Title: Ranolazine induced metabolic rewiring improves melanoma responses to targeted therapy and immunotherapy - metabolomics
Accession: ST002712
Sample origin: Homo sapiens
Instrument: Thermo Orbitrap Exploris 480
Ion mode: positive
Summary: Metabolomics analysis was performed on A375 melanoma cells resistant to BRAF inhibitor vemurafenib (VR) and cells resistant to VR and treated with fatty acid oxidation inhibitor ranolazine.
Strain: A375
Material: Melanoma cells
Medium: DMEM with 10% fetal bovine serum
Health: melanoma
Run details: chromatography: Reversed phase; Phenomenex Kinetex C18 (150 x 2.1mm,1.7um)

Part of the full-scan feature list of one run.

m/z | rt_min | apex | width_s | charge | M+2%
166.107 | 0.19 | 4.9e4 | 30 | - | -
227.410 | 0.19 | 9.0e4 | 4 | - | -
239.149 | 0.19 | 5.3e4 | 25 | - | -
170.488 | 0.19 | 4.0e4 | 2 | - | -
85.065 | 0.20 | 5.4e4 | 32 | - | -
185.117 | 0.20 | 4.4e4 | 3 | - | -
144.085 | 0.20 | 4.2e4 | 2 | - | -
187.152 | 0.20 | 4.0e4 | 19 | - | -
90.507 | 0.21 | 6.5e5 | 24 | - | -
171.101 | 0.21 | 5.4e4 | 2 | - | -
171.101 | 0.22 | 5.8e4 | 2 | - | -
154.086 | 0.22 | 4.3e4 | 6 | - | -
243.196 | 0.22 | 4.0e4 | 20 | - | -
156.110 | 0.23 | 4.3e4 | 17 | - | -
149.956 | 0.24 | 7.8e4 | 17 | - | -
88.023 | 0.24 | 5.9e4 | 7 | - | -
136.076 | 0.24 | 5.6e4 | 33 | - | -
149.023 | 0.26 | 4.7e4 | 30 | - | -
83.039 | 0.26 | 4.5e4 | 18 | - | -
98.514 | 0.26 | 4.7e4 | 6 | - | -
102.553 | 0.27 | 4.6e4 | 6 | - | -
130.123 | 0.27 | 4.3e4 | 30 | - | -
225.196 | 0.28 | 4.9e4 | 32 | - | -
141.055 | 0.28 | 4.4e4 | 21 | - | -
250.612 | 0.28 | 6.2e4 | 28 | - | -
171.102 | 0.28 | 5.2e4 | 2 | - | -
97.534 | 0.29 | 5.2e4 | 11 | - | -
181.122 | 0.29 | 4.6e4 | 32 | - | -
303.884 | 0.30 | 6.5e4 | 19 | - | -
403.219 | 0.30 | 4.5e4 | 10 | - | -
88.023 | 0.30 | 4.6e4 | 2 | - | -
97.991 | 0.30 | 4.4e4 | 29 | - | -
255.196 | 0.30 | 4.6e4 | 29 | - | -
143.070 | 0.31 | 6.6e4 | 33 | - | -
143.107 | 0.31 | 7.2e4 | 33 | - | -
435.295 | 0.31 | 4.7e4 | 26 | - | -
125.096 | 0.32 | 5.6e4 | 33 | - | -
129.055 | 0.32 | 4.8e4 | 33 | - | -
157.086 | 0.33 | 5.9e4 | 8 | - | -
186.131 | 0.33 | 5.3e4 | 31 | - | -
256.235 | 0.33 | 5.5e4 | 31 | - | -
298.246 | 0.33 | 4.4e4 | 6 | - | -
97.065 | 0.34 | 4.3e4 | 25 | - | -
91.054 | 0.34 | 4.2e4 | 25 | - | -
95.044 | 0.34 | 5.2e4 | 8 | - | -
72.044 | 0.34 | 5.0e4 | 25 | - | -
225.911 | 0.34 | 4.2e4 | 11 | - | -
126.055 | 0.35 | 5.2e4 | 35 | - | -
88.023 | 0.35 | 5.1e4 | 6 | - | -
227.128 | 0.35 | 4.2e4 | 16 | - | -
110.522 | 0.35 | 1.3e5 | 2 | - | -
140.962 | 0.35 | 4.1e4 | 5 | - | -
301.474 | 0.35 | 5.9e4 | 19 | - | -
142.086 | 0.35 | 5.6e4 | 33 | - | -
173.081 | 0.35 | 5.2e4 | 29 | - | -
85.076 | 0.36 | 6.4e4 | 19 | - | -
185.117 | 0.36 | 4.4e4 | 5 | - | -
144.085 | 0.36 | 4.0e4 | 20 | - | -
267.196 | 0.36 | 4.3e4 | 20 | - | -
81.070 | 0.37 | 6.3e4 | 32 | - | -
185.117 | 0.38 | 4.2e4 | 2 | - | -
195.138 | 0.39 | 4.0e4 | 23 | - | -
257.248 | 0.39 | 4.4e4 | 27 | - | -
111.039 | 0.39 | 5.9e4 | 18 | - | -
267.232 | 0.39 | 5.7e4 | 32 | - | -
165.091 | 0.39 | 4.2e4 | 26 | - | -
110.522 | 0.40 | 1.3e5 | 3 | - | -
93.034 | 0.40 | 8.7e4 | 22 | - | -
79.018 | 0.41 | 5.4e5 | 33 | - | -
99.034 | 0.41 | 5.1e4 | 27 | - | -
204.087 | 0.42 | 5.7e4 | 31 | - | -
99.014 | 0.42 | 2.8e5 | 11 | - | -
171.102 | 0.42 | 5.4e4 | 4 | - | -
84.028 | 0.42 | 5.2e4 | 27 | - | -
166.086 | 0.42 | 4.5e4 | 5 | - | -
185.117 | 0.42 | 4.4e4 | 2 | - | -
88.023 | 0.43 | 5.9e4 | 2 | - | -
159.065 | 0.43 | 4.0e4 | 25 | - | -
92.522 | 0.43 | 5.6e4 | 15 | - | -
110.522 | 0.44 | 1.1e5 | 2 | - | -
606.920 | 0.44 | 5.4e4 | 30 | - | -
536.166 | 0.44 | 4.4e4 | 8 | - | -
187.096 | 0.44 | 4.4e4 | 29 | - | -
171.102 | 0.45 | 5.6e4 | 6 | - | -
115.050 | 0.46 | 5.3e4 | 30 | - | -
178.086 | 0.46 | 5.0e4 | 25 | - | -
113.547 | 0.46 | 4.1e4 | 6 | - | -
95.044 | 0.46 | 4.0e4 | 3 | - | -
85.029 | 0.46 | 5.1e4 | 29 | - | -
194.118 | 0.46 | 4.0e4 | 14 | - | -
88.023 | 0.47 | 5.9e4 | 2 | - | -
403.219 | 0.47 | 4.5e4 | 6 | - | -
183.988 | 0.48 | 6.4e4 | 5 | - | -
610.184 | 0.48 | 4.9e4 | 27 | - | -
208.131 | 0.49 | 4.5e4 | 22 | - | -
200.201 | 0.50 | 5.0e4 | 31 | - | -
113.030 | 0.50 | 4.6e4 | 6 | - | -
594.158 | 0.50 | 4.1e4 | 24 | - | -
98.984 | 0.50 | 7.6e4 | 31 | - | -
279.159 | 0.51 | 4.7e4 | 32 | - | -
